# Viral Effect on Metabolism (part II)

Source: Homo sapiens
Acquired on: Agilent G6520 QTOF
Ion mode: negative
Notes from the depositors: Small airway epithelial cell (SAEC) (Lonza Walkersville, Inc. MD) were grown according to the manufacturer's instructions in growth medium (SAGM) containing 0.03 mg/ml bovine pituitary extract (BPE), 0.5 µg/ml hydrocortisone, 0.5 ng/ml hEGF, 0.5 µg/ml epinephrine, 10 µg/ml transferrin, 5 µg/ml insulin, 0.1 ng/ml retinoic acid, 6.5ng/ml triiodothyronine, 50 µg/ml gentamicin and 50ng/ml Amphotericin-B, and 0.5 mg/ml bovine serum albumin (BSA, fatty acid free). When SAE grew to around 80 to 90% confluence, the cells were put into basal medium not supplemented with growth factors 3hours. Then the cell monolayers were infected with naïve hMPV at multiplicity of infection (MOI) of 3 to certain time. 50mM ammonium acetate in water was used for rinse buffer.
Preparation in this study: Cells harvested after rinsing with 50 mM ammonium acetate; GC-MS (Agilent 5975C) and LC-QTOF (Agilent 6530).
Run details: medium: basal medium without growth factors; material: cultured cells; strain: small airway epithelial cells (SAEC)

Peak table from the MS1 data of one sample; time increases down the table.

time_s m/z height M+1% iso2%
684 277.056 1.9e3 - -
684 337.227 1.4e3 - -
684 406.249 1.3e3 - -
684 555.301 1.2e3 - -
685 494.295 2.5e3 - -
685 450.299 1.5e3 - -
685 195.043 1.5e3 - -
685 392.239 1.5e3 - -
685 276.055 1.4e3 - -
685 194.983 1.3e3 - -
686 516.291 1.7e3 - -
686 621.359 1.6e3 - -
686 217.103 1.4e3 - -
687 460.298 2.1e3 - -
687 383.121 1.3e3 - -
688 287.224 2.2e3 - -
688 664.353 1.6e3 - -
689 462.280 2.1e3 - -
689 347.090 1.4e3 - -
689 647.369 1.3e3 - -
689 269.246 1.2e3 - -
689 518.288 1.2e3 - -
690 490.291 1.8e3 - -
690 528.276 1.4e3 - -
690 610.352 1.2e3 - -
691 583.349 1.6e3 - -
691 341.029 1.6e3 - -
691 500.267 1.5e3 - -
691 544.300 1.4e3 - -
691 436.276 1.3e3 - -
691 258.922 1.2e3 - -
692 248.048 2.2e3 - -
692 538.322 1.5e3 - -
692 539.309 1.3e3 - -
693 289.075 1.9e3 - -
693 281.248 1.9e3 - -
693 495.273 1.6e3 - -
693 491.277 1.5e3 - -
693 590.350 1.3e3 - -
693 269.045 1.2e3 - -
694 688.388 1.6e3 - -
694 504.274 1.4e3 - -
694 650.418 1.4e3 - -
694 519.290 1.3e3 - -
694 542.299 1.2e3 - -
695 307.019 1.5e3 - -
696 391.242 2.5e3 - -
696 446.256 1.9e3 - -
696 498.271 1.2e3 - -
697 457.286 1.6e3 - -
698 210.916 1.9e3 - -
698 603.347 1.6e3 - -
698 235.112 1.4e3 - -
698 557.309 1.3e3 - -
698 405.317 1.3e3 - -
699 263.104 2.1e3 - -
699 327.017 1.7e3 - -
699 317.101 1.5e3 - -
700 460.298 2.3e3 - -
700 257.047 2.2e3 - -
700 347.213 2.2e3 - -
700 512.307 1.3e3 - -
700 469.259 1.3e3 - -
701 529.287 2.6e3 - -
701 404.233 2.3e3 - -
701 495.282 1.7e3 - -
701 276.050 1.6e3 - -
702 317.097 1.5e3 - -
702 369.103 1.3e3 - -
703 194.058 1.3e3 - -
704 637.355 2.1e3 - -
704 556.321 1.5e3 - -
704 287.101 1.4e3 - -
705 499.282 1.8e3 - -
705 420.257 1.6e3 - -
705 477.306 1.6e3 - -
705 636.359 1.5e3 - -
705 156.987 1.4e3 - -
706 215.037 1.4e3 - -
707 430.247 1.7e3 - -
707 235.109 1.3e3 - -
708 474.265 2.4e3 - -
708 446.258 1.9e3 - -
708 156.951 1.8e3 - -
708 235.183 1.6e3 - -
708 423.308 1.4e3 - -
708 341.032 1.4e3 - -
708 174.985 1.3e3 - -
710 637.346 2.3e3 - -
711 565.324 1.7e3 - -
711 423.322 1.5e3 - -
711 502.345 1.3e3 - -
711 377.195 1.2e3 - -
712 488.277 2.6e3 - -
712 445.269 1.9e3 - -
712 195.038 1.7e3 - -
712 538.323 1.6e3 - -
713 217.004 2.3e3 - -
713 504.264 1.6e3 - -
714 460.295 2.5e3 - -
714 450.305 1.9e3 - -
714 491.287 1.5e3 - -
714 431.183 1.4e3 - -
715 557.315 1.3e3 - -
716 621.354 1.8e3 - -
716 235.182 1.5e3 - -
716 397.142 1.3e3 - -
716 287.045 1.2e3 - -
717 287.228 1.9e3 - -
717 664.356 1.5e3 - -
718 516.294 1.7e3 - -
718 258.923 1.4e3 - -
718 556.313 1.3e3 - -
719 230.994 2.4e3 - -
719 317.100 1.4e3 - -
721 431.186 1.4e3 - -
721 380.976 1.3e3 - -
722 494.291 2.0e3 - -
722 531.288 1.9e3 - -
722 543.300 1.8e3 - -
722 436.281 1.4e3 - -
722 311.169 1.3e3 - -
723 566.319 1.2e3 - -
724 477.313 1.5e3 - -
724 773.468 1.5e3 - -
724 491.283 1.4e3 - -
724 194.986 1.3e3 - -
724 544.303 1.3e3 - -
725 474.266 2.3e3 - -
725 527.280 1.5e3 - -
725 337.229 1.5e3 - -
725 192.904 1.4e3 - -
725 456.260 1.2e3 - -
725 375.186 1.2e3 - -
726 445.265 2.0e3 - -
726 500.262 1.7e3 - -
726 307.015 1.3e3 - -
727 502.252 2.5e3 - -
727 406.250 1.6e3 - -
727 215.037 1.3e3 - -
728 318.264 1.6e3 - -
728 650.418 1.5e3 - -
728 289.076 1.4e3 - -
728 423.315 1.3e3 - -
729 538.329 1.8e3 - -
729 664.353 1.6e3 - -
729 431.271 1.5e3 - -
730 392.240 1.6e3 - -
731 623.361 1.3e3 - -
732 516.289 2.0e3 - -
732 625.394 1.7e3 - -
732 341.030 1.5e3 - -
732 436.274 1.3e3 - -
732 689.377 1.2e3 - -
733 423.328 1.9e3 - -
733 530.295 1.7e3 - -
733 537.332 1.7e3 - -
733 610.355 1.3e3 - -
733 545.290 1.3e3 - -
734 502.337 1.6e3 - -
735 420.254 2.0e3 - -
735 327.015 1.9e3 - -
735 415.266 1.4e3 - -
736 254.024 1.7e3 - -
737 235.045 1.9e3 - -
737 431.178 1.3e3 - -
737 699.426 1.3e3 - -
738 419.249 1.8e3 - -
738 145.034 1.3e3 - -
738 306.153 1.2e3 - -
739 474.269 2.5e3 - -
739 317.098 1.7e3 - -
739 156.949 1.5e3 - -
740 462.281 2.5e3 - -
740 600.377 1.8e3 - -
740 248.052 1.6e3 - -
740 574.311 1.4e3 - -
740 617.354 1.3e3 - -
740 117.000 1.3e3 - -
741 502.257 2.3e3 - -
741 276.053 1.5e3 - -
741 468.254 1.4e3 - -
741 114.927 1.3e3 - -
741 258.921 1.2e3 - -
743 501.270 2.1e3 - -
743 505.282 1.6e3 - -
743 194.058 1.3e3 - -
743 311.171 1.3e3 - -
744 445.276 2.5e3 - -
744 583.355 2.4e3 - -
744 287.227 2.0e3 - -
744 248.048 1.6e3 - -
745 210.919 1.8e3 - -
745 495.276 1.7e3 - -
745 505.277 1.7e3 - -
745 518.298 1.4e3 - -
745 307.013 1.3e3 - -
746 472.257 2.4e3 - -
746 511.315 2.4e3 - -
746 494.297 1.8e3 - -
